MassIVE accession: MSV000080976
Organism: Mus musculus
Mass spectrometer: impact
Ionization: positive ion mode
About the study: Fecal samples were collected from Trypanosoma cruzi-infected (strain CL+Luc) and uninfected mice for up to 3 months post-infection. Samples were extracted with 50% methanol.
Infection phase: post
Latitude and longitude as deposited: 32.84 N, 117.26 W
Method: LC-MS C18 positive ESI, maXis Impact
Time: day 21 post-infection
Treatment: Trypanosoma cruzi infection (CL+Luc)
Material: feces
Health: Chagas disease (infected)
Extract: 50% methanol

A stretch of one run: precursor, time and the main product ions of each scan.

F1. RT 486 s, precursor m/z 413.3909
moz <- c(149.101, 189.131, 175.114, 151.079, 150.105, 190.136, 191.111)
h <- c(100, 54, 14, 12, 11, 6, 6)

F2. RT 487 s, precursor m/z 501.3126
moz <- c(499.342, 498.364)
h <- c(100, 4)

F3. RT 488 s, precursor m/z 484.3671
moz <- c(321.279, 481.366, 322.283, 482.371, 481.261)
h <- c(100, 26, 22, 16, 5)

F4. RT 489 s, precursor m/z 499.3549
moz <- c(497.281, 497.362, 441.221, 483.348, 481.334, 442.223, 321.279, 482.331, 385.158, 203.068, 480.358, 486.324, 496.346)
h <- c(100, 49, 28, 14, 12, 7, 6, 5, 5, 5, 4, 4, 4)

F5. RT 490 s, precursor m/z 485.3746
moz <- c(483.382, 482.260, 321.278, 482.370, 483.257)
h <- c(100, 15, 14, 11, 5)

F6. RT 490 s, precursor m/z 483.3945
moz <- c(481.366, 481.257, 321.279, 451.354)
h <- c(100, 64, 13, 7)

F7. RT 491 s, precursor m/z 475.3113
moz <- c(307.112, 251.050, 363.175, 364.177, 308.115, 252.053, 419.234, 197.084, 325.126)
h <- c(100, 96, 94, 26, 23, 12, 9, 8, 4)

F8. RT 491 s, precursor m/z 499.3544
moz <- c(497.281, 441.222, 497.361, 442.231, 274.079, 372.217, 481.326)
h <- c(100, 31, 22, 10, 8, 5, 4)

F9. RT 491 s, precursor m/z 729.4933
moz <- c(175.137, 117.094, 233.180, 103.042, 108.090, 131.074, 186.127, 449.242, 306.279, 99.087, 700.467, 87.048, 447.295, 115.080, 681.403, 166.135, 429.281, 565.320, 291.221, 313.196, 333.166, 727.454)
h <- c(100, 83, 67, 49, 45, 38, 33, 31, 29, 28, 28, 28, 27, 26, 25, 25, 25, 24, 24, 23, 23, 22)

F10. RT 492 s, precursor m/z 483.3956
moz <- c(481.366, 321.280, 481.260, 453.372, 451.354, 454.372, 322.282, 395.294, 194.130, 480.324)
h <- c(100, 47, 31, 23, 8, 8, 7, 6, 5, 4)

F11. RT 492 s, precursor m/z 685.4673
moz <- c(117.096, 175.136, 108.091, 99.084, 157.124, 477.264, 656.443, 103.044, 87.049, 233.177, 535.320, 147.068, 115.080, 186.127, 593.350, 361.186, 656.939, 131.075, 447.294, 419.226, 313.200, 226.037)
h <- c(100, 47, 44, 41, 39, 31, 30, 27, 25, 20, 18, 18, 16, 16, 16, 16, 16, 16, 15, 15, 15, 13)

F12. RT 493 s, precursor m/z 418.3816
moz <- c(400.359, 382.348, 135.121, 95.089, 147.121, 161.137, 109.106, 367.339, 121.106, 137.135, 401.364, 316.267, 159.122, 133.104, 149.137, 123.121, 175.151, 107.091, 145.104, 163.152, 215.182, 288.237)
h <- c(100, 41, 40, 38, 35, 33, 31, 29, 28, 26, 25, 25, 25, 23, 22, 22, 21, 20, 20, 19, 19, 19)

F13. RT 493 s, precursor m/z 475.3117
moz <- c(307.112, 363.175, 251.050, 364.178, 308.114, 252.055, 419.234, 365.178)
h <- c(100, 83, 79, 19, 15, 11, 6, 5)

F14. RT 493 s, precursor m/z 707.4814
moz <- c(131.076, 117.095, 705.455, 157.126, 184.078, 108.091, 705.396, 115.079, 175.136, 521.294, 233.177, 695.425, 704.448, 678.950, 99.085, 678.454, 87.050, 705.936, 704.115, 463.257, 331.214, 551.331)
h <- c(100, 90, 60, 54, 51, 50, 44, 43, 42, 41, 36, 34, 32, 29, 28, 28, 27, 25, 23, 23, 22, 22)

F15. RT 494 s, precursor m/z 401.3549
moz <- c(109.069, 97.069, 383.334, 123.085, 299.240, 177.131, 149.137, 121.105, 95.090, 135.121, 159.122, 365.323, 110.073, 109.105, 161.137, 81.075, 107.090, 133.106, 147.121, 384.337, 123.121, 145.105)
h <- c(100, 59, 25, 16, 15, 10, 10, 9, 8, 8, 8, 8, 8, 8, 8, 7, 7, 7, 7, 7, 7, 6)

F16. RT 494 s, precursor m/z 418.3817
moz <- c(400.359, 121.106, 382.353, 147.121, 161.137, 95.089, 135.121, 133.106, 149.136, 367.336, 288.235, 316.265, 109.105, 175.152, 119.090, 107.089, 215.182, 163.151, 159.121, 257.228, 187.150, 255.215)
h <- c(100, 43, 41, 38, 37, 35, 34, 28, 28, 25, 25, 23, 22, 22, 21, 20, 19, 19, 18, 18, 17, 17)

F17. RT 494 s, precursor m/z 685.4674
moz <- c(117.096, 175.140, 656.438, 108.092, 477.273, 99.086, 131.075, 103.043, 535.310, 313.200, 87.050, 233.180, 133.094, 625.754, 656.940, 593.352, 657.445, 683.496, 389.247, 255.162, 166.130, 115.078)
h <- c(100, 71, 60, 60, 59, 55, 52, 50, 50, 46, 45, 45, 44, 43, 41, 39, 37, 36, 35, 35, 34, 32)

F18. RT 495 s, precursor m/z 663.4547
moz <- c(175.137, 117.095, 661.454, 108.091, 115.081, 99.085, 233.182, 607.373, 660.450, 87.050, 103.043, 549.318, 157.127, 375.204, 661.362, 491.286, 317.160, 638.995, 141.096, 634.420, 389.221, 331.209)
h <- c(100, 90, 82, 81, 70, 54, 53, 52, 43, 42, 41, 40, 38, 38, 36, 35, 34, 31, 30, 28, 24, 23)

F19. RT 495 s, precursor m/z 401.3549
moz <- c(109.069, 97.069, 383.334, 123.085, 299.240, 121.105, 177.131, 95.090, 135.121, 147.121, 149.136, 110.073, 159.121, 109.105, 365.323, 81.075, 107.090, 161.137, 133.106, 384.337, 163.115, 145.105)
h <- c(100, 63, 22, 16, 14, 9, 9, 8, 8, 8, 8, 7, 7, 7, 7, 7, 7, 7, 6, 6, 6, 6)

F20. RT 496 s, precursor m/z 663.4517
moz <- c(661.460, 175.137, 117.094, 375.206, 660.438, 87.049, 634.936, 447.298, 549.322, 634.414, 389.251, 607.375, 492.296, 660.092, 542.259, 81.038, 131.075, 519.262, 660.757, 521.332, 233.177, 108.090)
h <- c(100, 75, 58, 50, 50, 49, 44, 33, 30, 30, 30, 28, 28, 27, 27, 26, 25, 24, 24, 24, 23, 22)

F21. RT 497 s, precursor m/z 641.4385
moz <- c(117.094, 542.252, 612.419, 87.048, 108.090, 233.177, 581.714, 612.920, 157.125, 117.061, 586.724, 371.242, 115.079, 175.136, 613.414, 116.075)
h <- c(100, 95, 82, 71, 65, 55, 53, 43, 40, 39, 34, 32, 32, 31, 30, 28)

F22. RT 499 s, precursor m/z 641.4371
moz <- c(117.096, 612.418, 612.921, 175.136, 542.259, 613.424, 447.297, 99.084, 331.174, 389.215, 87.048, 581.376, 603.395, 505.300, 447.269, 313.204, 543.263, 233.181, 89.065, 389.256, 115.077, 177.112)
h <- c(100, 93, 77, 69, 59, 55, 39, 38, 35, 35, 30, 29, 29, 28, 25, 25, 24, 24, 22, 22, 21, 20)

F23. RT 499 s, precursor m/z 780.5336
moz <- c(117.095, 108.091, 175.138, 233.179, 157.126, 137.110, 87.049, 157.107, 447.291, 186.125, 609.343, 115.078, 725.430, 103.044, 377.183, 389.256, 505.338, 99.084, 331.212, 777.502, 778.539, 133.089)
h <- c(100, 77, 62, 38, 37, 28, 25, 24, 23, 22, 22, 22, 22, 20, 19, 19, 18, 17, 16, 16, 16, 16)

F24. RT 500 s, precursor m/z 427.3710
moz <- c(165.094, 149.100, 191.110, 177.095, 166.098, 205.126, 203.110, 163.115, 219.140, 137.100, 175.115, 217.128)
h <- c(100, 17, 15, 15, 14, 14, 9, 8, 6, 6, 5, 4)

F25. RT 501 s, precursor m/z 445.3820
moz <- c(165.095, 205.125, 149.099, 203.109, 166.098, 177.095, 427.362, 191.108, 231.142, 163.116, 233.155, 219.142, 428.361, 217.124, 189.094, 203.147)
h <- c(100, 20, 17, 13, 12, 10, 9, 9, 9, 6, 5, 4, 4, 4, 4, 4)

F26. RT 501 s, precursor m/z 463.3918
moz <- c(165.095, 427.359, 205.126, 177.094, 191.110, 166.098, 149.100, 231.142, 163.116, 203.110, 428.363, 219.141, 175.116, 206.129)
h <- c(100, 22, 20, 13, 13, 11, 10, 10, 9, 8, 7, 5, 5, 4)

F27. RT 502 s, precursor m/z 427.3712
moz <- c(165.095, 177.095, 205.126, 191.110, 166.098, 163.115, 149.101, 203.109, 109.105, 175.115, 137.101, 219.140, 135.084, 69.074)
h <- c(100, 14, 13, 12, 12, 11, 10, 8, 8, 8, 7, 6, 6, 5)

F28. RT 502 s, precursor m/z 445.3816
moz <- c(165.095, 149.101, 205.122, 166.101, 191.110, 189.133, 177.095, 443.299, 203.111, 428.366, 175.115, 231.142, 83.088, 95.089, 163.116, 219.143, 107.091, 93.074, 137.099, 135.120, 167.099, 173.138)
h <- c(100, 20, 19, 14, 13, 10, 10, 10, 9, 8, 8, 7, 6, 6, 6, 5, 5, 5, 5, 5, 5, 5)

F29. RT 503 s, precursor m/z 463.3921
moz <- c(165.095, 427.362, 205.126, 177.096, 191.109, 166.098, 149.101, 203.110, 163.115, 219.141, 231.141, 428.362, 175.117, 345.281)
h <- c(100, 19, 18, 16, 11, 11, 9, 9, 7, 7, 6, 5, 5, 4)

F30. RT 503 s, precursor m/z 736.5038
moz <- c(117.096, 175.137, 157.108, 108.091, 233.179, 579.336, 87.049, 115.080, 637.380, 137.109, 463.252, 131.076, 695.422, 707.471, 103.043, 99.085, 207.124, 186.126, 405.212, 389.246, 118.097, 447.292)
h <- c(100, 62, 44, 43, 42, 39, 34, 34, 34, 33, 30, 27, 26, 25, 24, 23, 23, 22, 22, 19, 18, 15)

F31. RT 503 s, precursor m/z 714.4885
moz <- c(117.095, 175.137, 87.049, 157.126, 108.090, 137.111, 99.085, 419.225, 233.176, 115.080, 163.100, 709.436, 389.244, 593.362, 685.958, 477.268, 306.282, 447.294, 361.183, 147.070, 313.206, 131.073)
h <- c(100, 93, 50, 48, 46, 38, 37, 32, 30, 26, 22, 22, 20, 19, 19, 19, 18, 18, 18, 17, 17, 17)

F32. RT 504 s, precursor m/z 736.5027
moz <- c(117.095, 175.137, 99.084, 108.092, 157.124, 331.213, 637.374, 695.421, 103.043, 389.253, 233.177, 447.292, 131.074, 699.484, 313.201, 115.080, 405.209, 252.152, 186.128, 184.079, 191.094, 733.459)
h <- c(100, 83, 46, 43, 43, 38, 35, 35, 35, 34, 33, 32, 26, 24, 22, 21, 21, 21, 20, 20, 19, 19)

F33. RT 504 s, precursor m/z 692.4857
moz <- c(117.095, 108.090, 175.136, 115.079, 157.127, 99.085, 665.410, 137.112, 103.043, 233.177, 79.070, 447.291, 656.431, 375.199, 689.418, 255.162, 663.444, 634.762, 219.144, 166.133, 663.949, 549.331)
h <- c(100, 65, 58, 42, 38, 37, 36, 36, 35, 31, 24, 23, 23, 22, 21, 20, 20, 19, 18, 18, 18, 17)

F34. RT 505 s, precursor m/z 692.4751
moz <- c(175.137, 117.095, 108.090, 87.050, 157.126, 99.085, 433.241, 233.171, 103.042, 186.127, 689.431, 663.450, 491.286, 607.363, 664.456, 115.078, 663.952, 689.102, 375.200, 549.330, 634.748, 665.413)
h <- c(100, 87, 54, 48, 40, 38, 33, 32, 32, 29, 26, 25, 24, 24, 23, 23, 23, 22, 22, 22, 21, 20)

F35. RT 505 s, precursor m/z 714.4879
moz <- c(117.096, 175.137, 131.075, 233.178, 306.283, 535.306, 685.461, 108.090, 389.255, 87.049, 115.080, 137.113, 419.233, 685.967, 157.124, 99.084, 331.211, 361.183, 709.421, 593.349, 173.122, 263.152)
h <- c(100, 89, 59, 57, 48, 46, 43, 43, 39, 37, 36, 35, 34, 30, 29, 28, 27, 26, 25, 24, 23, 21)

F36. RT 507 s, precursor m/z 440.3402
moz <- c(158.037, 305.286, 165.097, 175.151, 199.073, 149.096, 160.053)
h <- c(100, 68, 29, 16, 15, 14, 14)

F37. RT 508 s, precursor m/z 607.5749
moz <- c(369.354, 370.357, 257.229, 149.137, 189.167, 285.260, 205.199, 135.121, 203.183, 109.106, 123.121, 163.152, 243.214, 179.183, 95.090, 137.136, 217.198, 121.105, 191.183, 259.244, 215.183, 161.136)
h <- c(100, 29, 15, 15, 14, 14, 13, 13, 12, 12, 11, 11, 9, 9, 9, 9, 9, 9, 8, 8, 7, 7)

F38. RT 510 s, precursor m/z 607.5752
moz <- c(369.354, 370.357, 203.184, 135.121, 243.213, 285.261, 205.197, 257.230, 175.152, 189.165, 109.106, 259.246, 149.138, 161.136, 191.184, 151.152, 179.182, 217.199, 123.123, 137.137, 371.362, 121.104)
h <- c(100, 29, 14, 14, 13, 13, 12, 12, 11, 11, 10, 10, 10, 10, 9, 9, 9, 8, 8, 7, 7, 7)

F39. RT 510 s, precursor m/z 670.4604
moz <- c(175.137, 132.106, 389.220, 505.298, 610.067, 641.437, 447.255, 641.946, 563.338, 610.402, 233.178, 117.096, 87.049, 313.201, 89.063, 621.393, 447.298, 667.490, 429.287, 668.073, 419.270, 615.732)
h <- c(100, 76, 74, 69, 69, 68, 57, 56, 49, 49, 47, 45, 43, 41, 37, 37, 36, 35, 30, 30, 29, 28)

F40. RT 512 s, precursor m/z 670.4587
moz <- c(610.409, 641.435, 610.077, 641.945, 115.079, 667.445, 505.296, 563.339, 133.092, 668.495, 117.094, 611.067, 642.436, 389.248, 447.268, 621.376, 87.048, 667.730, 668.734, 291.216, 132.105, 117.058)
h <- c(100, 96, 87, 59, 47, 45, 45, 40, 39, 35, 34, 32, 31, 30, 30, 29, 29, 27, 27, 26, 25, 25)

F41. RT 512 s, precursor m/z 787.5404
moz <- c(175.137, 117.096, 99.084, 108.090, 157.123, 87.049, 233.179, 681.391, 389.254, 739.443, 215.154, 131.074, 115.080, 447.297, 623.359, 333.156, 565.319, 133.090, 507.276, 391.204, 103.044, 449.241)
h <- c(100, 96, 60, 58, 55, 48, 48, 38, 34, 33, 32, 31, 31, 28, 27, 27, 26, 26, 25, 24, 22, 21)

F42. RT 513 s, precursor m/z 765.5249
moz <- c(175.136, 117.095, 108.090, 763.557, 186.129, 233.177, 115.080, 103.043, 99.084, 405.215, 463.257, 579.331, 137.112, 389.254, 313.201, 157.123, 87.050, 696.422, 447.296, 133.090, 695.415, 131.075)
h <- c(100, 85, 57, 57, 47, 46, 42, 31, 27, 27, 25, 24, 24, 23, 23, 21, 20, 19, 19, 18, 18, 18)

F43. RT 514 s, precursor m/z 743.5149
moz <- c(117.095, 108.091, 175.136, 99.086, 233.178, 157.125, 137.112, 115.080, 87.050, 131.073, 103.044, 709.437, 651.394, 361.182, 291.221, 255.158, 172.095, 163.101, 741.450, 683.429, 741.501, 166.133)
h <- c(100, 74, 64, 50, 49, 43, 37, 26, 23, 22, 22, 21, 21, 19, 18, 18, 16, 16, 16, 15, 15, 15)

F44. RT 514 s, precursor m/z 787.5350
moz <- c(117.095, 175.139, 99.086, 389.252, 157.124, 87.050, 447.291, 233.175, 115.081, 108.087, 137.112, 739.439, 131.074, 759.013, 623.357, 785.557, 133.091, 255.157, 81.037, 331.214, 537.330, 681.409)
h <- c(100, 41, 34, 28, 26, 25, 25, 21, 21, 19, 16, 16, 14, 14, 13, 13, 13, 12, 12, 12, 12, 12)

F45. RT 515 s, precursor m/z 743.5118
moz <- c(108.091, 175.137, 157.127, 117.094, 115.080, 447.297, 99.084, 186.127, 741.481, 389.253, 505.334, 361.185, 709.433, 233.177, 741.117, 87.049, 651.394, 448.299, 714.482, 147.069, 621.420, 313.202)
h <- c(100, 98, 90, 80, 52, 52, 47, 47, 45, 44, 43, 43, 42, 40, 36, 36, 34, 31, 31, 31, 30, 29)

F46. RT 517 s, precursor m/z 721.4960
moz <- c(719.531, 175.137, 389.253, 117.095, 718.458, 157.127, 718.122, 491.284, 719.470, 549.322, 233.179, 108.088, 133.091, 131.074, 447.292, 157.108, 87.050, 719.121, 718.792, 99.087, 664.768, 103.041)
h <- c(100, 88, 71, 65, 59, 57, 56, 51, 51, 43, 42, 40, 35, 31, 31, 30, 29, 29, 27, 25, 25, 25)

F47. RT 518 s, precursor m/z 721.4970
moz <- c(175.135, 117.094, 133.092, 99.085, 719.514, 718.480, 186.126, 115.078, 718.786, 233.175, 665.403, 607.367, 375.201, 87.049, 157.121, 692.481, 608.373, 389.252, 137.110, 550.341, 161.083, 545.359)
h <- c(100, 91, 74, 70, 54, 51, 50, 49, 46, 44, 43, 39, 37, 36, 33, 30, 29, 29, 28, 28, 28, 27)

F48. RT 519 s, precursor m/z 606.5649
moz <- c(369.353, 385.350, 403.359, 370.359, 367.337, 386.352, 404.362, 243.212, 135.122, 217.198, 189.167, 161.136, 121.106, 205.198, 109.105, 163.151, 257.228, 368.339, 285.262, 387.362, 175.153, 149.138)
h <- c(100, 88, 73, 40, 31, 24, 23, 19, 19, 18, 17, 17, 17, 17, 16, 14, 14, 13, 13, 13, 13, 12)

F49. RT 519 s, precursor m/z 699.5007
moz <- c(697.420, 697.081, 697.750, 639.763, 117.095, 175.137, 87.051, 157.126, 133.088, 639.430, 644.765, 233.176, 696.439, 89.064, 670.461, 137.115, 115.080, 313.201, 99.084, 306.282, 447.288, 360.213)
h <- c(100, 95, 92, 75, 72, 70, 53, 52, 37, 36, 34, 34, 33, 32, 30, 30, 29, 29, 28, 27, 24, 21)

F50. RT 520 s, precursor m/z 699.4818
moz <- c(697.417, 697.082, 697.752, 117.095, 87.048, 670.456, 175.136, 644.097, 447.288, 115.080, 639.419, 177.116, 670.963, 99.086, 133.090, 389.256, 233.176, 621.400, 696.469, 671.461, 640.431, 639.759)
h <- c(100, 81, 71, 59, 51, 50, 42, 41, 38, 33, 30, 27, 26, 25, 25, 24, 23, 22, 21, 20, 19, 18)

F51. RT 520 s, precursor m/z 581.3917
moz <- c(397.370, 87.049, 175.135, 447.290, 117.096, 505.336, 389.252, 185.995, 99.085, 157.126, 173.025, 103.041, 89.067, 133.088, 398.381, 407.189, 563.366, 233.181, 79.072, 155.013, 88.044, 273.172)
h <- c(100, 57, 37, 36, 35, 34, 34, 30, 29, 25, 25, 24, 23, 21, 21, 20, 20, 20, 17, 17, 16, 16)

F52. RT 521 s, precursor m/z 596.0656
moz <- c(389.251, 462.263, 175.138, 133.089, 117.095, 505.311, 255.157, 593.676, 447.299, 390.256, 337.256, 177.115, 592.721, 313.200, 563.382, 233.179, 476.282, 478.265, 371.251, 503.321, 463.268, 581.303)
h <- c(100, 88, 76, 72, 72, 59, 56, 54, 47, 45, 44, 38, 37, 37, 36, 35, 35, 33, 32, 30, 29, 28)

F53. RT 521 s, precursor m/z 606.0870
moz <- c(117.095, 604.355, 175.135, 604.398, 603.402, 233.181, 423.386, 157.126, 313.204, 87.048, 604.048, 447.301, 331.208, 597.354, 99.085, 389.246, 144.083, 177.118, 89.067, 115.081, 133.089, 603.704)
h <- c(100, 78, 70, 70, 56, 50, 50, 50, 43, 41, 41, 40, 40, 36, 36, 35, 33, 33, 30, 30, 30, 30)

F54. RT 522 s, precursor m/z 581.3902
moz <- c(397.368, 117.096, 389.254, 115.082, 393.211, 184.077, 331.213, 99.085, 567.332, 233.173, 313.203, 505.324, 447.296, 483.292, 144.082, 371.245, 563.373, 155.016, 578.048)
h <- c(100, 67, 45, 37, 34, 30, 29, 28, 28, 25, 24, 24, 22, 22, 21, 21, 20, 18, 18)

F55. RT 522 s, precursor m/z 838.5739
moz <- c(117.095, 175.136, 233.177, 87.049, 210.045, 157.124, 99.084, 108.090, 186.126, 447.291, 115.081, 389.253, 505.339, 286.098, 496.224, 228.057, 103.044, 667.388, 344.135, 137.112, 783.481, 609.342)
h <- c(100, 78, 38, 34, 33, 29, 26, 20, 20, 20, 19, 19, 17, 16, 16, 15, 15, 14, 13, 12, 12, 11)

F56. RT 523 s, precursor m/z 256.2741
moz <- c(238.256, 84.086, 70.071, 98.101, 83.090, 140.147, 81.076, 69.075, 97.105, 182.195, 95.088)
h <- c(100, 91, 39, 36, 35, 20, 19, 18, 16, 12, 11)

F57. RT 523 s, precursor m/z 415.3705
moz <- c(151.080, 191.111, 152.083, 177.095, 205.125)
h <- c(100, 18, 14, 5, 5)

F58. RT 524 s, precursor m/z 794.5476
moz <- c(117.095, 791.846, 175.137, 108.090, 791.511, 157.124, 792.180, 99.085, 186.131, 695.422, 233.179, 103.042, 505.331, 87.050, 447.286, 115.078, 389.254, 792.506, 405.216, 191.095, 131.075, 137.112)
h <- c(100, 95, 85, 70, 65, 62, 58, 54, 45, 40, 38, 34, 33, 32, 32, 32, 31, 30, 27, 27, 27, 25)

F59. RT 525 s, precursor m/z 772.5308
moz <- c(117.096, 175.135, 137.110, 99.084, 157.126, 115.078, 447.298, 133.091, 389.251, 108.089, 87.051, 103.044, 233.180, 535.305, 651.393, 709.440, 186.129, 717.478, 747.490, 147.068, 593.353, 767.467)
h <- c(100, 93, 65, 62, 56, 44, 41, 32, 29, 28, 26, 26, 26, 25, 25, 25, 22, 21, 21, 19, 19, 19)

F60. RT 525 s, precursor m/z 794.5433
moz <- c(117.096, 175.135, 447.294, 108.090, 753.458, 792.183, 791.513, 791.851, 233.178, 695.421, 157.107, 157.124, 87.049, 186.129, 103.045, 405.210, 389.253, 165.087, 463.257, 563.376, 255.160, 131.075)
h <- c(100, 86, 79, 71, 63, 60, 56, 50, 47, 46, 44, 42, 39, 36, 36, 34, 33, 33, 33, 30, 30, 28)

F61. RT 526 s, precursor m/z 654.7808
moz <- c(653.059, 117.096, 595.736, 595.400, 652.400, 175.136, 389.254, 652.751, 652.069, 600.069, 447.293, 651.427, 621.418, 103.041, 375.236, 596.070, 600.739, 526.397, 565.347, 89.066, 133.092, 629.390)
h <- c(100, 71, 39, 37, 35, 34, 32, 30, 28, 23, 20, 19, 19, 19, 19, 17, 17, 17, 17, 16, 16, 16)

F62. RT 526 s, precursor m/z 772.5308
moz <- c(175.136, 117.097, 157.125, 99.085, 361.184, 108.091, 743.502, 87.050, 651.394, 767.485, 233.175, 709.442, 419.229, 81.036, 389.254, 157.106, 186.128, 115.081, 447.286, 510.498, 593.356, 133.091)
h <- c(100, 99, 87, 77, 76, 71, 70, 68, 66, 62, 61, 58, 50, 49, 47, 47, 47, 45, 42, 40, 36, 34)

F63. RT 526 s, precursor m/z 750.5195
moz <- c(747.820, 747.486, 748.155, 748.493, 117.096, 748.834, 175.137, 233.178, 108.089, 723.450, 157.128, 103.042, 491.284, 688.455, 115.080, 549.325, 721.487, 389.260, 99.085, 665.422, 447.297, 87.049)
h <- c(100, 81, 66, 29, 21, 13, 12, 12, 9, 9, 9, 8, 8, 7, 7, 6, 6, 6, 5, 5, 5, 4)
